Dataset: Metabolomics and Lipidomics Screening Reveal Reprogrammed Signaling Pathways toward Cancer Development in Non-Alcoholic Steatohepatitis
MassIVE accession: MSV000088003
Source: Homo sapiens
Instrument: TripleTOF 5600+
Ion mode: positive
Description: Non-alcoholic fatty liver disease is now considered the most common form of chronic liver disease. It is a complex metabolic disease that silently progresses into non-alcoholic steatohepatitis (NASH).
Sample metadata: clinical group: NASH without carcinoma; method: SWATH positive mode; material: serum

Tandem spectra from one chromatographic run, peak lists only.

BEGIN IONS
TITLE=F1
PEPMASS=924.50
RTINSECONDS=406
901.388 725
904.452 668
904.956 405
908.451 505
912.230 766
915.431 549
916.466 364
920.472 364
920.918 572
921.399 999
END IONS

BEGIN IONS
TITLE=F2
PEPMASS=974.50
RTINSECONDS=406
878.411 503
937.531 585
952.416 720
953.407 590
959.505 860
966.484 528
968.483 999
969.027 532
971.144 529
972.447 530
END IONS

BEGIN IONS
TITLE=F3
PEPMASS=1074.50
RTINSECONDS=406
1053.263 639
1058.584 570
1059.206 570
1061.418 856
1063.577 999
1064.482 716
1065.074 540
1068.480 682
1069.379 502
1071.185 541
END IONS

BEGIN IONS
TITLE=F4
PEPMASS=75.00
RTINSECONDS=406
53.002 66
55.054 49
59.050 999
60.048 75
61.037 185
65.036 43
69.044 155
END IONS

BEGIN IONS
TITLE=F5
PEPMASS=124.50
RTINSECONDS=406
58.066 749
59.049 192
59.072 246
65.040 107
69.069 82
72.080 63
73.064 102
117.071 100
118.086 999
119.088 79
END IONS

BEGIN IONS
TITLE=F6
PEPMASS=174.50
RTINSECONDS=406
84.958 601
101.017 537
105.069 526
118.076 778
120.083 621
133.065 578
135.049 968
149.025 999
162.113 816
163.044 639
END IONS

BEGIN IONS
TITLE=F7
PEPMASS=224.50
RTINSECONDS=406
93.068 183
103.054 266
118.066 291
120.081 999
146.060 335
147.084 188
149.023 590
161.107 223
205.159 345
207.113 483
END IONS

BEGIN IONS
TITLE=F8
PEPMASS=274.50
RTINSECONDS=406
104.105 48
120.080 67
121.028 55
133.087 57
149.023 999
150.027 158
166.085 94
205.087 72
258.109 143
END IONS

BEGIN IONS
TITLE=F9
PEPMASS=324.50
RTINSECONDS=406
133.086 177
197.928 234
283.171 710
284.172 190
297.156 435
305.155 520
311.131 167
319.133 388
321.127 999
322.131 220
END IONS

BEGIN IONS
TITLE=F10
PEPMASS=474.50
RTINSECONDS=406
147.065 363
221.082 312
341.016 999
342.015 415
369.121 299
429.086 563
430.085 308
445.117 753
446.120 433
447.128 345
END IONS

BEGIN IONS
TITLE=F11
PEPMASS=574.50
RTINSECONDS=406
112.895 999
221.086 558
233.073 516
281.056 874
283.062 564
301.141 551
304.748 587
558.287 532
560.271 531
568.303 799
END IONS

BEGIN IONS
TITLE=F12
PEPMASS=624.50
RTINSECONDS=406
221.085 189
355.064 547
356.076 193
610.182 999
611.189 643
612.178 536
613.186 188
617.329 188
618.975 157
619.363 351
END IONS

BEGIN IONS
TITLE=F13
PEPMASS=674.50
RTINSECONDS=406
341.014 641
342.021 504
355.074 651
429.083 999
652.965 504
653.669 663
658.832 503
664.015 442
666.317 443
671.314 762
END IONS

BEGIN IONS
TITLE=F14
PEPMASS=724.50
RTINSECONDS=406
112.899 289
206.981 270
706.337 500
709.010 944
709.796 999
710.259 250
710.339 378
711.614 284
718.726 636
722.726 252
END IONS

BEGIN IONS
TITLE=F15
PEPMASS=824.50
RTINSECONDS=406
805.405 587
806.384 614
807.372 999
811.735 475
812.042 533
816.406 505
818.345 503
819.210 391
819.380 391
820.400 758
END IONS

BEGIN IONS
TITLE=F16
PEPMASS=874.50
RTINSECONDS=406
112.896 316
851.465 321
851.742 382
852.376 686
859.387 363
863.386 609
863.903 833
865.444 999
866.455 265
868.434 324
END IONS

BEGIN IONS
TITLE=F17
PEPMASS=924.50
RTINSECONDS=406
900.917 644
903.399 778
904.412 619
904.966 428
905.417 996
906.409 748
908.696 865
921.412 837
922.010 543
922.390 999
END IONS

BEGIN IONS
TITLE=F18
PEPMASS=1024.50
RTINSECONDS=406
1007.390 498
1008.417 731
1009.359 527
1013.702 999
1015.537 529
1016.047 564
1016.546 831
1017.537 662
1017.960 500
1021.384 500
END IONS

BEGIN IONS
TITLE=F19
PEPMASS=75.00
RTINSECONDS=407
53.002 80
55.053 54
58.064 41
59.050 999
60.081 106
61.038 150
69.044 233
END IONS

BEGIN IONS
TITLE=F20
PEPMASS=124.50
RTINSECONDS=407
58.066 705
59.050 116
59.073 245
65.039 114
73.066 62
77.039 70
104.109 76
118.088 999
119.089 93
121.028 73
END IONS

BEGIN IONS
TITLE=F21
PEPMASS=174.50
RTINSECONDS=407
65.039 480
84.082 551
87.000 691
101.016 957
135.043 590
149.024 727
156.024 472
157.029 583
162.113 999
163.041 497
END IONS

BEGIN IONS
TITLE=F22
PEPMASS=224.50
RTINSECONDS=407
118.065 211
120.082 999
146.060 427
149.026 466
159.069 237
161.109 265
188.070 452
203.055 347
205.160 409
207.114 810
END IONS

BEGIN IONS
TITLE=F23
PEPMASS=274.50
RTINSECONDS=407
104.108 95
120.079 85
133.085 66
149.023 999
150.025 104
166.085 75
205.086 90
258.110 113
END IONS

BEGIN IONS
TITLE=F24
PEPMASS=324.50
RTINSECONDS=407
177.115 165
283.176 371
297.155 234
301.138 196
305.158 570
306.159 185
317.116 169
319.137 282
320.142 139
321.131 999
END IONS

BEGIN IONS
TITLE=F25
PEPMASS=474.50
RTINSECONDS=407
207.034 386
221.085 394
281.055 305
341.021 991
342.021 330
369.126 302
429.091 480
445.117 999
446.123 385
447.115 288
END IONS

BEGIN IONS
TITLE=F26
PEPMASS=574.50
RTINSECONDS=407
221.083 999
339.165 409
355.066 375
369.114 384
370.124 574
413.152 451
443.241 364
551.204 521
557.116 408
571.229 535
END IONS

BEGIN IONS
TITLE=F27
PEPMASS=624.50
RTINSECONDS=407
221.086 192
281.051 135
355.068 372
610.182 999
611.184 502
612.187 424
613.190 199
614.195 131
619.358 663
620.363 216
END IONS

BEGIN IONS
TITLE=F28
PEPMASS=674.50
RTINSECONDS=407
355.065 991
429.089 999
431.088 594
653.321 557
660.291 852
661.325 702
663.339 947
666.911 707
667.747 739
671.287 767
END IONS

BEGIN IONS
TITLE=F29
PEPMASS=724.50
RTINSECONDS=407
281.003 769
704.355 992
705.379 661
714.669 999
715.341 951
717.360 445
718.374 445
719.366 557
719.491 891
722.718 781
END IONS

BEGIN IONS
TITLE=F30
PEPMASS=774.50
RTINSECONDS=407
753.259 614
756.389 615
758.234 920
760.215 769
761.414 999
762.178 565
762.428 640
768.641 513
769.858 462
772.303 465
END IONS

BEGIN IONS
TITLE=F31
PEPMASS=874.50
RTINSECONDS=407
850.361 341
853.432 558
854.490 384
862.391 386
863.391 366
864.383 432
864.897 601
865.464 999
866.453 672
870.863 584
END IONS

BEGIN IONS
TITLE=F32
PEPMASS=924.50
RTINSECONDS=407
901.399 826
901.653 826
903.383 827
904.777 828
905.473 711
915.444 999
919.802 672
920.588 751
921.403 838
922.402 923
END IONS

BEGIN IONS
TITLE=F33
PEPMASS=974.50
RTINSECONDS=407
840.481 465
952.446 412
958.950 999
959.488 414
961.459 414
961.946 912
966.130 628
966.476 879
968.476 998
969.001 416
END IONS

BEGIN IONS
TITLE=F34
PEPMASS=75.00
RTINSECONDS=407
53.003 159
59.050 999
60.044 97
60.079 47
61.037 142
65.042 42
69.045 97
70.065 40
END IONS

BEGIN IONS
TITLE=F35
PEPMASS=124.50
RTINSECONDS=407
58.065 544
59.050 290
59.072 167
65.038 112
73.066 128
91.057 107
114.094 131
118.087 999
119.087 140
121.029 88
END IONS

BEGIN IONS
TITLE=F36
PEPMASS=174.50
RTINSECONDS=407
51.022 291
87.000 732
88.997 300
101.015 999
103.012 412
128.026 563
135.044 374
156.023 892
157.029 779
158.020 299
END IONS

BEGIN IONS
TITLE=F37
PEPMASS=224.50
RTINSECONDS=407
103.054 360
118.065 368
120.080 999
146.061 428
149.021 672
188.071 490
191.997 338
203.053 362
205.159 560
207.114 870
END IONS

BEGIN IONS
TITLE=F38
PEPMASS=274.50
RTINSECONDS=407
104.106 67
120.079 100
124.999 45
133.084 68
136.061 45
149.022 999
150.026 113
166.084 92
205.088 96
258.111 110
END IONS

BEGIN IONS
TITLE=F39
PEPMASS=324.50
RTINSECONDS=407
283.180 402
284.181 179
297.157 307
302.175 203
305.159 556
310.192 239
311.142 229
317.120 263
319.148 187
321.133 999
END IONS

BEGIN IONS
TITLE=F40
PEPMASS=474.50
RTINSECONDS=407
207.034 369
221.086 440
281.053 437
341.021 999
343.020 326
369.125 314
429.092 665
430.091 357
445.121 857
446.129 383
END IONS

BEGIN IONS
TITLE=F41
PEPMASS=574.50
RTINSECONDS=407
112.897 678
199.080 454
233.081 492
300.151 557
369.125 386
520.609 367
551.217 999
558.357 380
558.664 380
559.245 380
END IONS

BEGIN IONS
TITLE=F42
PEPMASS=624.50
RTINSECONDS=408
221.085 198
355.072 614
356.069 184
610.184 999
611.178 638
612.179 381
613.181 155
614.182 141
619.357 974
620.367 322
END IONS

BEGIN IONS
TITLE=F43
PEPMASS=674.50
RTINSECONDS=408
341.019 375
429.094 999
430.085 788
651.354 385
653.322 648
653.645 515
659.784 391
662.346 389
663.833 605
667.746 393
END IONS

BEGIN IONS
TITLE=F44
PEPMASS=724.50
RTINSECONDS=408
322.703 453
703.307 665
704.366 669
705.346 774
706.112 775
709.936 555
710.237 999
714.730 557
715.349 446
718.720 899
END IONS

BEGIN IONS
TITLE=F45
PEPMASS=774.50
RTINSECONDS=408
112.894 302
754.379 338
756.383 435
756.688 387
758.231 413
759.242 391
760.233 999
761.425 513
762.441 635
770.750 342
END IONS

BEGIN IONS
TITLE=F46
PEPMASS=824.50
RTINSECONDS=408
804.150 718
804.721 545
809.373 683
810.401 720
811.389 616
812.401 519
813.394 552
815.429 999
818.071 519
821.934 623
END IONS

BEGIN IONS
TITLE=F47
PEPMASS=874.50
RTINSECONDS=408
851.396 381
858.436 385
860.960 281
861.427 282
863.410 593
863.903 550
864.412 297
865.457 999
866.070 295
866.464 356
END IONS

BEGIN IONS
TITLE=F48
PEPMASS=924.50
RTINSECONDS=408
900.907 999
903.398 822
904.446 605
908.443 550
912.527 547
912.915 547
918.422 549
918.661 549
921.411 677
921.949 647
END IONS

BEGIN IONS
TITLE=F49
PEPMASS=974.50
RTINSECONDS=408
928.726 521
957.413 930
958.962 732
959.975 663
960.149 733
962.424 665
967.469 602
968.151 799
968.979 999
969.464 466
END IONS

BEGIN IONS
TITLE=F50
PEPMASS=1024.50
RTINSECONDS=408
1000.484 599
1002.788 892
1009.961 995
1014.449 754
1015.515 599
1016.044 998
1016.555 905
1017.170 653
1017.532 852
1018.501 999
END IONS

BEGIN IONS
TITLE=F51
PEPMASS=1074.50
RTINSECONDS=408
1052.437 590
1055.789 999
1056.503 537
1057.515 457
1060.287 325
1063.470 407
1067.051 594
1067.864 324
1072.502 433
1074.515 487
END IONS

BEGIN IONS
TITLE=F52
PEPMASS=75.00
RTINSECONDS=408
53.003 123
55.055 59
59.049 999
60.052 118
61.033 179
69.044 218
END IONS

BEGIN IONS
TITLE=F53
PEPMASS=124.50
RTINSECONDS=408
55.055 85
58.066 780
59.050 347
59.073 184
65.040 142
70.066 95
114.091 164
118.088 999
119.091 89
121.032 107
END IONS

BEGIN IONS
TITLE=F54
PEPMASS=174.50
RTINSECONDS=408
65.038 296
86.999 794
88.997 344
101.016 999
103.012 356
128.025 641
129.032 382
156.021 752
157.028 839
158.017 435
END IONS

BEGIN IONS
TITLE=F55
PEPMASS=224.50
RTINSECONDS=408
59.060 416
118.064 320
120.079 942
146.058 345
149.022 765
188.069 701
191.997 483
203.053 331
205.159 590
207.111 999
END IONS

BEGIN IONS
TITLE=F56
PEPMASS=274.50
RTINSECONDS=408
59.061 60
104.106 79
120.080 76
121.029 41
133.085 55
149.022 999
150.024 137
166.086 63
205.084 72
258.108 92
END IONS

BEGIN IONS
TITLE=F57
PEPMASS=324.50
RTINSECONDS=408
133.088 277
265.132 316
283.180 494
297.156 381
301.144 221
305.163 781
311.135 376
317.117 438
319.144 393
321.133 999
END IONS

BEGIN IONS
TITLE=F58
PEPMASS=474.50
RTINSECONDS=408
221.082 510
281.048 302
341.013 914
342.015 455
369.122 445
429.085 999
445.124 905
446.122 386
447.118 328
462.147 294
END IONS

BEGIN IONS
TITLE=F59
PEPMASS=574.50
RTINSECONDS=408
114.899 344
209.012 368
221.082 506
233.086 358
281.060 572
399.139 339
551.212 498
553.204 900
555.304 999
560.292 401
END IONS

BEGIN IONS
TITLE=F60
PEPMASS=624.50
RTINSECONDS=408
221.084 153
355.066 523
356.067 202
610.186 999
611.182 448
612.178 531
613.169 150
614.182 154
619.350 920
620.356 320
END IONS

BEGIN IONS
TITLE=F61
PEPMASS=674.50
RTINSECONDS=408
341.017 790
355.079 481
429.080 999
430.081 443
653.638 705
654.316 519
654.667 657
657.304 489
660.984 767
666.318 770
END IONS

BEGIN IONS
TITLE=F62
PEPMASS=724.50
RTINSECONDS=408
701.704 383
707.004 659
708.635 415
709.774 330
713.057 444
713.370 496
714.297 999
715.104 441
720.336 277
722.370 277
END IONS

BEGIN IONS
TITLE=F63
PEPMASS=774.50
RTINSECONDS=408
281.060 223
758.224 999
759.229 693
760.211 347
760.386 324
761.220 368
763.752 244
766.440 244
769.388 265
769.748 245
END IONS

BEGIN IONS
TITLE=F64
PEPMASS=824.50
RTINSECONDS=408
754.394 533
801.386 581
803.738 655
808.694 511
811.412 844
813.405 586
816.456 514
818.391 661
819.439 889
819.727 999
END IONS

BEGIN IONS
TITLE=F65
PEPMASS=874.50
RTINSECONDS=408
853.911 281
858.787 256
863.403 336
863.901 401
864.402 427
865.450 999
866.461 530
868.988 234
871.222 310
872.411 505
END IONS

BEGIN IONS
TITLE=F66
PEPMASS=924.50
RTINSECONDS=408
860.302 974
879.554 625
900.882 913
902.453 995
904.962 725
909.418 999
910.427 818
916.764 820
920.458 736
920.914 639
END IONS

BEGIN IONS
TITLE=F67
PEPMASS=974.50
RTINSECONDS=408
890.418 618
954.518 427
958.440 499
959.484 464
960.877 999
962.412 756
966.824 827
968.979 902
969.476 358
971.465 868
END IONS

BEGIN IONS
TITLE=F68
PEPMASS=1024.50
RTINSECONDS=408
874.401 650
1005.435 701
1007.480 697
1013.577 999
1016.558 900
1016.831 800
1017.178 700
1017.803 801
1021.397 702
1022.462 607
END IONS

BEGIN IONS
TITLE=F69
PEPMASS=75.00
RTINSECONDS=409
53.002 157
53.040 40
55.054 49
58.030 55
59.050 999
60.049 65
61.039 212
65.041 40
69.044 147
70.060 69
END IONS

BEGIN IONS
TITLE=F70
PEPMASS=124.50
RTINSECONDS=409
58.065 677
59.049 200
59.071 125
65.038 87
70.064 92
86.099 79
91.052 92
114.092 200
118.087 999
119.090 83
END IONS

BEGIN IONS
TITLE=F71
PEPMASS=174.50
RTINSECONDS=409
87.000 729
101.014 999
103.011 354
120.962 304
128.027 688
129.034 335
130.024 263
156.022 823
157.030 771
158.019 420
END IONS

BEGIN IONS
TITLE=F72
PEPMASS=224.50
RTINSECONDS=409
59.061 378
120.081 707
146.061 375
149.024 606
188.072 433
191.998 428
203.055 380
205.159 619
207.113 999
219.176 343
END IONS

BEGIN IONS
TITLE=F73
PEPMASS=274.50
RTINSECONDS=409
59.061 51
104.109 46
120.082 110
149.025 999
150.028 123
166.086 46
205.087 81
258.112 68
END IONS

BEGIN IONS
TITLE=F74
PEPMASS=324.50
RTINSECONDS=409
133.086 221
191.998 255
283.176 350
297.154 289
301.139 250
305.160 573
306.163 258
319.131 279
321.135 999
322.132 214
END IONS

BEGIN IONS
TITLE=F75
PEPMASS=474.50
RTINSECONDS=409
147.062 269
207.032 269
221.084 372
295.103 250
341.017 999
342.022 323
369.120 237
429.088 692
445.121 809
446.119 248
END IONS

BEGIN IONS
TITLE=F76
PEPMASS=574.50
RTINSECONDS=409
112.896 790
212.845 779
221.087 999
223.076 520
233.085 533
251.090 552
301.158 484
369.120 619
371.130 621
553.268 867
END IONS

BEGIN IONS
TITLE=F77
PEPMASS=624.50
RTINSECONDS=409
281.052 227
355.074 539
356.072 221
357.070 222
610.187 932
611.183 667
612.184 565
613.184 209
619.355 999
620.370 308
END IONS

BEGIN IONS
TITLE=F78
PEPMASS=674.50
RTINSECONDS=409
341.022 693
355.077 606
429.089 999
430.092 556
653.317 655
657.309 493
658.312 635
660.294 656
666.642 604
666.744 607
END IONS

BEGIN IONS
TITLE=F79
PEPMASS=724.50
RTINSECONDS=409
112.896 451
114.895 999
711.054 672
711.370 896
711.841 448
715.074 674
719.346 734
720.376 451
720.632 789
722.840 564
END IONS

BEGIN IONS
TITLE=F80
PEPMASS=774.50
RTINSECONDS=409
752.710 406
757.378 408
758.236 999
759.229 843
760.213 412
761.231 572
761.441 479
761.864 480
763.869 594
771.385 502
END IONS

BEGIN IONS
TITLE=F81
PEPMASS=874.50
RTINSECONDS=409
851.740 496
852.080 472
852.937 469
854.385 516
862.849 591
863.392 714
865.434 999
867.475 548
869.112 523
871.391 427
END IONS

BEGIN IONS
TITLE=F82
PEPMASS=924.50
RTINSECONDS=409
856.273 566
900.891 526
902.723 523
902.952 582
909.412 823
910.402 642
912.222 585
915.472 794
916.454 500
921.406 999
END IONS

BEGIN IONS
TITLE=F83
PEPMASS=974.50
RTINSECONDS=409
942.375 510
951.465 549
951.810 999
959.039 579
959.697 422
961.417 616
963.878 516
967.984 452
968.495 715
969.496 423
END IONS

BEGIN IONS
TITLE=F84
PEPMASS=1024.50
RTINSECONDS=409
112.897 354
836.789 382
988.902 415
1005.455 419
1006.034 999
1006.477 419
1014.881 421
1016.006 421
1017.416 319
1018.492 738
END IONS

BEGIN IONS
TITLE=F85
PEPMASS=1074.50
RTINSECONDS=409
991.213 814
1052.198 999
1055.766 556
1056.289 778
1059.034 779
1060.318 557
1065.267 558
1068.458 674
1069.521 560
1072.177 508
END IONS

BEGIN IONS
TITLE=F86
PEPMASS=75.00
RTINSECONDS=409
53.001 176
53.037 69
59.049 999
60.054 50
60.080 64
61.037 135
65.038 59
69.043 119
70.062 72
73.066 59
END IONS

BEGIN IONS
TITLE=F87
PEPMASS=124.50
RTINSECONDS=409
58.065 666
59.049 312
59.072 189
65.037 133
70.064 135
77.036 97
114.090 146
118.085 999
119.086 95
121.026 104
END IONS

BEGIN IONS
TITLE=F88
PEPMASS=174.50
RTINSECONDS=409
51.024 247
87.000 629
88.997 246
101.016 999
103.013 447
128.026 551
149.021 249
156.022 793
157.028 519
162.112 392
END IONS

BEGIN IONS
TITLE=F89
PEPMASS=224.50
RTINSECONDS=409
59.061 581
118.066 575
120.083 733
146.063 396
149.025 999
188.073 578
191.998 711
193.995 388
205.161 518
207.115 698
END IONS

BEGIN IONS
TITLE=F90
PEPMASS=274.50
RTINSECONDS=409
59.061 58
104.108 69
120.082 72
149.024 999
150.026 112
166.086 65
205.085 61
258.108 115
END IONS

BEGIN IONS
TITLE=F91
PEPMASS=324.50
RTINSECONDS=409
133.086 269
197.927 228
283.178 487
297.155 376
301.143 413
305.157 767
311.126 339
313.186 249
317.119 478
321.134 999
END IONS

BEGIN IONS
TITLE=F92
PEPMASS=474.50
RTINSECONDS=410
147.067 260
221.086 447
295.111 244
341.020 999
342.019 259
343.024 249
369.123 330
429.085 525
445.122 811
446.127 297
END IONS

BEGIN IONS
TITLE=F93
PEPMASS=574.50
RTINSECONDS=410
112.898 393
196.867 622
233.080 452
251.092 588
551.219 999
552.216 519
554.223 431
555.283 604
567.169 792
567.329 437
END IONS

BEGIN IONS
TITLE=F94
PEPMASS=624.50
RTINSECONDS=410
221.085 251
281.048 166
355.071 710
356.074 272
610.191 999
611.181 608
612.184 368
619.356 557
620.364 229
621.372 167
END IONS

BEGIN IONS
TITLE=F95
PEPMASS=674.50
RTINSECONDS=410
355.070 328
429.086 999
430.095 606
431.084 278
653.329 362
653.658 485
660.842 323
664.390 324
667.758 608
672.331 366
END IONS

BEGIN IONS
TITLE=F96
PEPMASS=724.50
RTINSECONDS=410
112.894 263
520.660 264
612.514 286
705.655 307
706.846 538
707.075 999
708.349 539
712.173 309
715.418 541
722.734 311
END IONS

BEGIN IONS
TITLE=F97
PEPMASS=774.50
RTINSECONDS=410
112.895 291
756.405 530
758.237 999
759.261 356
760.333 334
761.405 915
762.211 468
762.415 689
770.397 336
772.358 336
END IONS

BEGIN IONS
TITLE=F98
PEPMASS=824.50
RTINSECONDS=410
806.399 514
806.932 544
808.414 791
810.953 516
812.409 999
812.739 793
813.067 585
813.387 551
817.438 657
819.372 481
END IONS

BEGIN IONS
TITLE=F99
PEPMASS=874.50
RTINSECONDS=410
112.894 538
853.393 678
859.400 677
860.365 451
863.426 481
864.394 453
865.458 999
865.729 510
866.433 456
871.385 799
END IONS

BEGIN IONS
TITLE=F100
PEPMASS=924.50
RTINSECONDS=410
900.893 833
904.505 703
906.239 743
906.409 580
908.262 708
909.395 999
920.930 647
921.426 585
922.037 581
922.766 646
END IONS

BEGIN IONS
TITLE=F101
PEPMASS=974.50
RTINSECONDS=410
958.449 527
959.417 930
959.466 698
961.127 399
962.410 999
965.167 529
966.459 467
968.643 597
971.361 531
974.510 840
END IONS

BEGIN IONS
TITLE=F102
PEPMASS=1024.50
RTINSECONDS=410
878.448 500
1005.160 535
1009.528 781
1010.203 426
1010.531 639
1011.474 710
1016.791 570
1021.421 999
1021.860 642
1024.493 431
END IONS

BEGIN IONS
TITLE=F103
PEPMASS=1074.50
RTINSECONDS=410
1061.005 666
1061.482 999
1062.463 500
1064.004 333
1064.465 333
1067.374 501
1067.533 334
1067.726 501
1069.040 756
1069.502 752
END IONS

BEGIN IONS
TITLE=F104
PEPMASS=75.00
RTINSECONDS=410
53.002 109
59.049 999
60.048 53
61.030 135
65.037 58
69.045 81
72.080 75
END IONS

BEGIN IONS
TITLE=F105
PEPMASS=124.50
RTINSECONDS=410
58.066 659
59.051 232
59.073 217
65.040 121
70.067 87
81.069 87
114.092 231
118.086 999
119.091 141
121.029 128
END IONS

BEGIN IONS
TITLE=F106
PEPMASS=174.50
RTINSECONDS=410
65.039 306
87.000 804
101.015 999
103.012 429
128.026 666
129.031 292
156.022 889
157.029 922
158.022 297
159.025 311
END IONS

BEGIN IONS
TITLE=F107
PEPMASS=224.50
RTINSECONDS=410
59.061 586
120.083 949
146.061 653
149.024 875
188.071 836
191.998 806
203.054 691
205.159 999
207.115 957
220.181 561
END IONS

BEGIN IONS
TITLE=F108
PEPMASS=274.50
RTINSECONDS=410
59.060 69
104.105 90
120.079 85
124.998 42
133.086 48
149.022 999
150.026 134
166.086 57
205.085 110
258.107 118
END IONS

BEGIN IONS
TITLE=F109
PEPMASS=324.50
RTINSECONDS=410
103.037 248
283.171 562
284.173 253
297.153 438
301.139 253
305.158 755
313.139 264
317.127 283
321.128 999
322.178 262
END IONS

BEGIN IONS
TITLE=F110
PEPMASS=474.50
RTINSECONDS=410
147.066 219
207.034 240
221.088 364
341.021 712
342.020 264
429.089 555
430.089 251
445.121 999
446.125 368
447.114 290
END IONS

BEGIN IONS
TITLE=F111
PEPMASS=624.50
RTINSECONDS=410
355.074 611
356.071 218
357.072 150
610.185 980
611.192 453
612.190 408
613.187 187
618.636 174
619.355 999
620.373 241
END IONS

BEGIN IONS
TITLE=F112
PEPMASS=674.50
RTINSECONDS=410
341.017 616
355.070 790
356.076 490
429.093 999
431.107 559
653.338 600
657.317 754
659.680 826
660.008 504
671.341 762
END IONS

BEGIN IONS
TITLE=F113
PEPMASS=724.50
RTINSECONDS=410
371.060 401
700.721 368
701.343 647
713.369 341
715.437 999
715.927 903
716.436 719
716.945 434
718.742 845
720.432 376
END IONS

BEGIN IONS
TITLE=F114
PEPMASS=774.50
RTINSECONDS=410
112.897 314
754.357 250
757.614 222
758.227 380
758.999 223
759.233 434
759.363 250
761.422 999
762.414 280
763.450 167
END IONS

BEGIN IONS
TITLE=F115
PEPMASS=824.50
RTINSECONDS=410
803.352 555
806.388 999
807.426 525
807.892 525
812.411 645
813.073 589
814.397 740
816.691 586
819.407 470
820.392 444
END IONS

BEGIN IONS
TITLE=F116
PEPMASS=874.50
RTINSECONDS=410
853.784 441
855.431 607
858.927 322
862.815 305
864.402 569
865.441 610
866.450 447
868.449 283
871.436 324
871.873 999
END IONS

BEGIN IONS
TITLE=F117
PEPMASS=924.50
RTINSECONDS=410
901.433 999
903.420 527
904.475 998
905.016 410
906.281 645
908.266 916
918.949 473
920.757 473
922.030 448
922.477 417
END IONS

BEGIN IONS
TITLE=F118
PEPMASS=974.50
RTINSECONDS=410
952.462 459
954.151 696
956.549 431
959.436 528
961.004 411
964.473 509
966.200 674
968.458 530
970.436 999
972.426 365
END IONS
